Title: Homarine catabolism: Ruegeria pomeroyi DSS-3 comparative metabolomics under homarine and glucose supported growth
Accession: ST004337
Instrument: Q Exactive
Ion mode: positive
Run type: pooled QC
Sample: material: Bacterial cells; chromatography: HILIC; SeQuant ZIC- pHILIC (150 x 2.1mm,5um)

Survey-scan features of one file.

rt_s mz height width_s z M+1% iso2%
120 404.2485 2.2e4 8 - - -
120 162.0087 1.8e4 11 - - -
121 116.1073 8.6e4 11 - - -
121 289.1281 8.1e4 9 - - -
121 329.1208 6.0e4 9 - - -
121 218.1388 2.6e4 24 - - -
122 195.0814 5.3e4 9 - - -
122 111.0444 2.9e4 8 - - -
122 148.0392 2.8e4 8 - - -
122 127.0617 2.0e4 7 - - -
122 95.0190 1.7e4 10 - - -
123 343.2956 6.6e4 43 - - -
123 171.1016 3.1e4 5 - - -
123 381.1581 2.3e4 7 - - -
124 356.1915 9.0e4 8 - - -
124 164.0839 6.3e4 9 - - -
124 191.0915 5.9e4 6 - - -
124 174.1489 4.8e4 11 - - -
124 226.1284 4.0e4 6 - - -
124 157.0835 3.2e4 5 - - -
124 166.0807 2.6e4 8 - - -
124 142.0863 2.4e4 55 - - -
124 100.0874 2.2e4 11 - - -
124 164.1071 2.2e4 21 - - -
124 156.0769 2.0e4 7 - - -
124 420.3319 1.8e4 9 - - -
124 303.1589 1.8e4 6 - - -
124 352.1966 1.7e4 9 - - -
125 152.1282 7.6e4 6 - - -
125 135.1016 7.0e4 6 - - -
125 76.0764 2.3e4 15 - - -
125 278.2026 1.9e4 11 - - -
125 343.1533 1.8e4 12 - - -
125 234.1337 1.7e4 7 - - -
125 257.1016 1.6e4 9 - - -
126 89.0603 1.4e5 7 - - -
126 240.0866 1.3e5 10 - - -
126 176.1282 4.9e4 7 - - -
126 290.1598 4.8e4 11 - - -
126 117.1025 3.5e4 9 - - -
126 222.1127 2.8e4 7 - - -
126 227.3204 2.1e4 8 - - -
126 371.3632 2.0e4 6 - - -
126 405.1999 1.7e4 7 - - -
127 155.1179 1.1e5 9 - - -
127 240.1806 5.2e4 6 - - -
127 96.0813 4.4e4 24 - - -
127 216.1596 3.5e4 11 - - -
127 383.3996 3.1e4 16 - - -
127 226.2166 3.0e4 20 - - -
128 174.1125 7.1e4 9 - - -
128 238.1649 4.4e4 12 - - -
128 338.1446 3.1e4 10 - - -
128 184.0969 3.0e4 10 - - -
128 247.1177 2.6e4 12 - - -
128 352.2594 2.4e4 6 - - -
128 463.2298 2.1e4 7 - - -
128 334.3107 1.9e4 6 - - -
129 209.1224 1.7e5 8 - - -
129 198.1488 7.0e4 9 - - -
129 199.0403 6.8e4 6 - - -
129 181.1273 6.1e4 9 - - -
129 164.1009 2.8e4 6 - - -
129 227.3168 2.1e4 7 - - -
130 300.1652 1.2e5 8 - - -
130 283.1388 6.2e4 6 - - -
130 229.1071 6.1e4 9 - - -
130 240.1706 2.1e4 7 - - -
130 98.0969 2.0e4 5 - - -
130 170.1288 1.9e4 49 - - -
130 170.1541 1.8e4 6 - - -
130 355.3687 1.7e4 7 - - -
131 133.0762 4.3e4 11 - - -
131 136.1001 4.1e4 11 - - -
131 269.0997 3.1e4 10 - - -
131 134.0966 2.6e4 6 - - -
131 306.1810 2.5e4 9 - - -
131 163.1168 2.3e4 10 - - -
131 125.0963 2.3e4 25 - - -
131 307.1150 2.2e4 4 - - -
131 292.1754 2.1e4 6 - - -
132 213.1173 1.6e5 6 - - -
132 124.0759 6.7e4 13 - - -
132 316.1971 6.2e4 6 - - -
132 129.1024 5.9e4 9 - - -
132 181.0260 5.1e4 5 - - -
132 335.1338 4.3e4 5 - - -
132 137.0711 3.4e4 14 - - -
132 235.0991 2.8e4 6 - - -
132 160.0969 2.2e4 28 - - -
132 141.0911 2.0e4 10 - - -
132 115.0757 2.0e4 18 - - -
133 289.0893 1.6e5 4 - - -
133 126.0551 1.5e5 6 - - -
133 256.1656 8.5e4 6 - - -
133 286.1495 7.7e4 7 - - -
133 142.1227 7.6e4 12 - - -
133 382.1709 7.0e4 8 - - -
133 169.0860 6.9e4 5 - - -
133 279.1339 6.9e4 5 - - -
133 227.1753 6.5e4 8 - - -
133 155.1067 6.0e4 6 - - -
133 342.2022 4.7e4 6 - - -
133 299.1628 4.7e4 7 - - -
133 280.1655 4.7e4 6 - - -
133 315.1581 4.4e4 8 - - -
133 277.0950 4.1e4 8 - - -
133 229.1547 4.1e4 4 - - -
133 187.0968 3.6e4 9 - - -
133 169.1019 3.4e4 6 - - -
133 211.1077 3.4e4 9 - - -
133 245.1390 3.3e4 6 - - -
133 86.0970 3.3e4 15 - - -
133 228.0978 3.3e4 4 - - -
133 243.0870 3.2e4 9 - - -
133 165.1388 3.2e4 21 - - -
133 183.1017 2.9e4 18 - - -
133 297.1919 2.8e4 6 - - -
133 294.1546 2.7e4 4 - - -
133 298.1862 2.7e4 14 - - -
133 200.1282 2.7e4 20 - - -
133 302.1477 2.6e4 17 - - -
133 232.1544 2.5e4 11 - - -
133 139.0754 2.3e4 13 - - -
133 454.1897 2.3e4 5 - - -
133 198.1126 2.2e4 29 - - -
133 247.1655 2.1e4 15 - - -
133 169.1336 2.0e4 9 - - -
134 298.1495 1.7e5 4 - - -
134 872.3329 1.6e5 8 1 40 -
134 99.0445 1.5e5 5 - - -
134 208.1184 1.4e5 4 - - -
134 217.1072 1.0e5 4 - - -
134 203.1391 9.5e4 5 - - -
134 90.0555 9.3e4 6 - - -
134 173.0811 8.6e4 4 - - -
134 166.0863 8.1e4 6 - - -
134 204.1233 7.4e4 6 - - -
134 186.1125 6.9e4 7 - - -
134 281.1233 6.6e4 4 - - -
134 229.0708 6.4e4 4 - - -
134 152.0706 6.3e4 5 - - -
134 156.1020 5.4e4 58 - - -
134 268.1391 5.3e4 5 - - -
134 185.1174 5.2e4 5 - - -
134 155.0703 4.7e4 3 - - -
134 345.1159 3.9e4 6 - - -
134 292.1392 3.8e4 5 - - -
134 203.0916 3.8e4 4 - - -
134 316.2846 3.8e4 16 - - -
134 184.1333 3.6e4 6 - - -
134 269.0632 3.5e4 5 - - -
134 183.1128 3.3e4 9 - - -
134 193.1337 3.3e4 31 - - -
134 646.2913 3.2e4 4 - - -
134 858.3539 3.1e4 7 - - -
134 257.1001 3.1e4 4 - - -
134 144.1020 2.8e4 21 - - -
134 231.1341 2.8e4 7 - - -
134 131.1180 2.3e4 9 - - -
134 212.1645 1.8e4 17 - - -
135 153.0771 1.7e5 4 - - -
135 125.0711 1.4e5 4 - - -
135 91.0508 1.3e5 118 - - -
135 143.0815 1.3e5 4 - - -
135 111.0556 1.2e5 5 - - -
135 85.0403 1.2e5 5 - - -
135 112.0509 1.1e5 6 - - -
135 111.0920 1.1e5 4 - - -
135 264.1078 1.0e5 6 - - -
135 69.0454 1.0e5 4 - - -
135 87.0922 1.0e5 5 - - -
135 195.0879 9.0e4 5 - - -
135 100.0398 8.5e4 7 - - -
135 132.0768 7.5e4 6 - - -
135 100.0873 7.3e4 5 - - -
135 159.0765 7.0e4 8 - - -
135 111.0669 6.8e4 6 - - -
135 342.1759 6.5e4 5 - - -
135 250.1287 6.5e4 7 - - -
135 157.0972 6.3e4 5 - - -
135 113.0461 6.3e4 4 - - -
135 115.0505 6.3e4 4 - - -
135 139.0866 6.2e4 5 - - -
135 96.0561 5.9e4 7 - - -
135 109.0764 5.9e4 11 - - -
135 85.0515 5.6e4 8 - - -
135 114.0553 5.6e4 3 - - -
135 218.1030 5.5e4 5 - - -
135 89.0351 5.0e4 6 - - -
135 138.0550 4.8e4 6 - - -
135 328.1622 4.3e4 5 - - -
135 127.0503 4.2e4 7 - - -
135 240.1083 4.2e4 3 - - -
135 232.1188 4.1e4 20 - - -
135 138.0853 3.8e4 20 - - -
135 154.0604 3.5e4 7 - - -
135 228.1230 3.5e4 4 - - -
135 216.1233 3.3e4 11 - - -
135 188.0921 3.3e4 11 - - -
